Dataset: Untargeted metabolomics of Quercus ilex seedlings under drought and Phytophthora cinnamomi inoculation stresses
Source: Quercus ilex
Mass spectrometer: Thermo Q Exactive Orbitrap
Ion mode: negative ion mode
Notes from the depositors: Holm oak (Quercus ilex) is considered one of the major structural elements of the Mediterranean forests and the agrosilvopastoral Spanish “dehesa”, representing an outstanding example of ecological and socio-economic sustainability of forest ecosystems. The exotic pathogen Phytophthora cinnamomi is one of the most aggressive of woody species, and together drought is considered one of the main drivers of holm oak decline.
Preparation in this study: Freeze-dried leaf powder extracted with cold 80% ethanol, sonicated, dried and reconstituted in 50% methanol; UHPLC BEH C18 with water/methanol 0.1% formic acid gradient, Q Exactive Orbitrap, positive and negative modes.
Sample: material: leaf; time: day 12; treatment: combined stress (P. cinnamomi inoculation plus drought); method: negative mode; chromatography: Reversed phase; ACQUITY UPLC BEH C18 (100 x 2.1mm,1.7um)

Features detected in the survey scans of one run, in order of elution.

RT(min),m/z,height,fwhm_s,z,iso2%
0.51,133.0083,3.5e6,1,-,-
0.51,207.0147,3.3e6,2,-,-
0.51,192.3111,3.2e6,3,-,-
0.51,343.0665,2.9e6,2,-,-
0.51,246.0074,2.9e6,2,-,-
0.51,339.0924,2.8e6,2,-,-
0.51,408.1187,2.8e6,2,-,-
0.51,415.1093,2.4e6,2,-,-
0.51,221.0666,2.4e6,5,-,-
0.51,174.0405,2.1e6,3,-,-
0.51,311.0979,1.8e6,2,-,-
0.51,303.0386,1.8e6,2,-,-
0.51,275.0579,1.6e6,2,-,-
0.51,407.0994,1.6e6,3,-,-
0.51,347.0763,1.6e6,5,-,-
0.51,225.0074,1.5e6,2,-,-
0.51,489.1822,1.4e6,3,-,-
0.51,204.0510,1.4e6,2,-,-
0.51,191.4250,1.3e6,2,-,-
0.51,386.6899,1.3e6,2,-,-
0.51,97.7781,1.3e6,2,-,-
0.51,304.0716,1.2e6,3,-,-
0.51,366.1033,1.2e6,1,-,-
0.51,663.1983,1.1e6,2,-,-
0.51,557.1714,1.1e6,2,-,-
0.51,475.1672,1.0e6,1,-,-
0.51,155.0102,9.8e5,5,-,-
0.51,547.1513,9.5e5,2,-,-
0.51,263.0408,7.7e5,2,-,-
0.51,181.0173,7.6e5,3,-,-
0.51,349.0943,7.4e6,3,1,-
0.51,163.0247,6.2e6,3,-,-
0.51,165.0766,5.6e6,3,-,-
0.51,133.0088,4.6e6,1,-,-
0.51,193.0712,4.4e6,3,-,-
0.51,405.0839,3.8e6,2,-,-
0.51,211.0818,3.4e6,2,-,-
0.51,605.1937,2.9e6,2,1,-
0.51,473.1509,2.7e6,3,-,-
0.51,232.0458,2.4e6,2,-,-
